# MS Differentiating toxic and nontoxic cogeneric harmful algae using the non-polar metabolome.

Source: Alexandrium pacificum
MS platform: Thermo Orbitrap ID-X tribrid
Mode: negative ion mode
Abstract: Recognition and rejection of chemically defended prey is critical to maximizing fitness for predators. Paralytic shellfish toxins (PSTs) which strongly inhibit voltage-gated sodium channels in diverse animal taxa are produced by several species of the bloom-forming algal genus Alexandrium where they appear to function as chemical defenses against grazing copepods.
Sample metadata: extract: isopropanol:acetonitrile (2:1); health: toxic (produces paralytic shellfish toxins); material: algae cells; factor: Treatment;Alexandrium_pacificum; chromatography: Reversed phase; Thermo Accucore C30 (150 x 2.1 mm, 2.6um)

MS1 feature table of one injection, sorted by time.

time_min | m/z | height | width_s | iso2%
4.01 | 415.021 | 9.5e4 | 7 | -
4.01 | 697.526 | 9.2e4 | 3 | -
4.01 | 968.511 | 9.0e4 | 5 | -
4.01 | 676.487 | 8.9e4 | 9 | -
4.02 | 648.453 | 4.6e5 | 4 | -
4.02 | 1054.917 | 4.4e5 | 4 | 23
4.02 | 699.465 | 3.5e5 | 4 | -
4.02 | 912.582 | 3.3e5 | 4 | -
4.02 | 608.570 | 2.7e5 | 13 | -
4.02 | 715.500 | 2.2e5 | 4 | -
4.02 | 717.437 | 1.4e5 | 3 | -
4.02 | 1079.955 | 1.4e5 | 3 | -
4.02 | 698.466 | 1.3e5 | 4 | -
4.02 | 552.545 | 9.9e4 | 7 | -
4.02 | 553.483 | 9.1e4 | 10 | -
4.02 | 350.988 | 8.9e4 | 9 | -
4.02 | 449.023 | 8.7e4 | 11 | -
4.03 | 771.527 | 4.8e5 | 5 | 19
4.03 | 889.577 | 1.3e5 | 3 | -
4.03 | 1265.982 | 1.2e5 | 14 | -
4.04 | 1025.254 | 3.0e5 | 4 | 61
4.04 | 705.542 | 2.5e5 | 7 | -
4.04 | 721.635 | 1.9e5 | 12 | -
4.04 | 547.511 | 1.8e5 | 6 | -
4.04 | 679.526 | 1.7e5 | 9 | -
4.04 | 1193.879 | 9.8e4 | 3 | -
4.04 | 849.803 | 9.0e4 | 3 | -
4.05 | 637.577 | 4.8e5 | 23 | -
4.05 | 724.481 | 2.0e5 | 4 | -
4.06 | 621.582 | 5.2e5 | 7 | -
4.06 | 651.593 | 2.9e5 | 6 | -
4.06 | 551.542 | 2.1e5 | 6 | -
4.06 | 495.443 | 1.9e5 | 13 | -
4.06 | 798.573 | 1.7e5 | 5 | -
4.06 | 973.965 | 1.3e5 | 3 | -
4.06 | 1451.016 | 2.1e5 | 3 | 27
4.06 | 733.501 | 1.9e5 | 7 | -
4.06 | 1595.119 | 1.3e5 | 6 | -
4.07 | 1030.522 | 1.4e5 | 4 | -
4.07 | 1217.954 | 9.0e4 | 3 | -
4.07 | 513.020 | 8.6e4 | 14 | -
4.08 | 1610.018 | 2.7e5 | 4 | 41
4.08 | 465.432 | 2.4e5 | 11 | -
4.08 | 173.435 | 1.4e5 | 16 | -
4.08 | 481.013 | 1.0e5 | 15 | -
4.09 | 521.459 | 3.6e5 | 6 | -
4.09 | 797.516 | 3.3e5 | 5 | -
4.09 | 1593.111 | 2.7e5 | 4 | -
4.09 | 1155.930 | 2.0e5 | 3 | -
4.09 | 652.597 | 1.3e5 | 8 | -
4.09 | 160.842 | 1.1e5 | 4 | -
4.09 | 619.530 | 1.1e5 | 28 | -
4.09 | 841.513 | 1.0e5 | 4 | -
4.09 | 1596.124 | 9.5e4 | 4 | -
4.09 | 675.465 | 9.2e4 | 6 | -
4.10 | 675.484 | 2.0e5 | 10 | -
4.10 | 653.500 | 1.7e5 | 7 | -
4.11 | 701.500 | 5.2e5 | 5 | -
4.11 | 714.532 | 2.7e5 | 4 | -
4.11 | 955.508 | 2.0e5 | 3 | -
4.11 | 929.490 | 1.9e5 | 8 | -
4.11 | 893.440 | 1.2e5 | 4 | -
4.11 | 1531.086 | 1.2e5 | 5 | -
4.11 | 972.507 | 1.1e5 | 3 | -
4.11 | 1016.532 | 9.5e4 | 5 | -
4.12 | 495.454 | 5.4e5 | 4 | -
4.12 | 1417.982 | 3.5e5 | 3 | 58
4.12 | 551.469 | 1.5e5 | 4 | -
4.12 | 201.802 | 1.5e5 | 6 | -
4.12 | 516.428 | 1.4e5 | 5 | -
4.12 | 153.868 | 1.2e5 | 3 | -
4.12 | 778.665 | 8.5e4 | 6 | -
4.13 | 759.518 | 5.2e5 | 8 | -
4.13 | 299.099 | 3.9e5 | 27 | -
4.13 | 745.526 | 2.2e5 | 6 | -
4.13 | 168.836 | 2.0e5 | 4 | -
4.13 | 231.932 | 1.4e5 | 4 | -
4.13 | 174.829 | 1.1e5 | 2 | -
4.13 | 1445.974 | 1.1e5 | 3 | -
4.13 | 553.428 | 9.4e4 | 4 | -
4.14 | 824.553 | 5.3e5 | 4 | 19
4.14 | 721.461 | 3.8e5 | 4 | 37
4.14 | 170.833 | 3.1e5 | 4 | -
4.14 | 751.496 | 2.2e5 | 3 | -
4.14 | 172.830 | 1.8e5 | 3 | -
4.14 | 723.662 | 1.3e5 | 6 | -
4.14 | 172.832 | 1.0e5 | 4 | -
4.15 | 586.484 | 2.6e5 | 4 | -
4.15 | 637.541 | 1.3e5 | 18 | -
4.15 | 623.598 | 1.0e5 | 6 | -
4.16 | 845.467 | 2.6e5 | 5 | 22
4.16 | 760.522 | 2.3e5 | 7 | -
4.16 | 622.460 | 2.2e5 | 4 | -
4.16 | 1571.056 | 1.9e5 | 3 | 51
4.16 | 746.467 | 1.2e5 | 3 | -
4.16 | 817.657 | 1.1e5 | 6 | -
4.16 | 1597.068 | 1.1e5 | 2 | -
4.17 | 890.525 | 3.6e5 | 4 | -
4.17 | 762.508 | 2.7e5 | 4 | -
4.17 | 812.509 | 2.2e5 | 4 | -
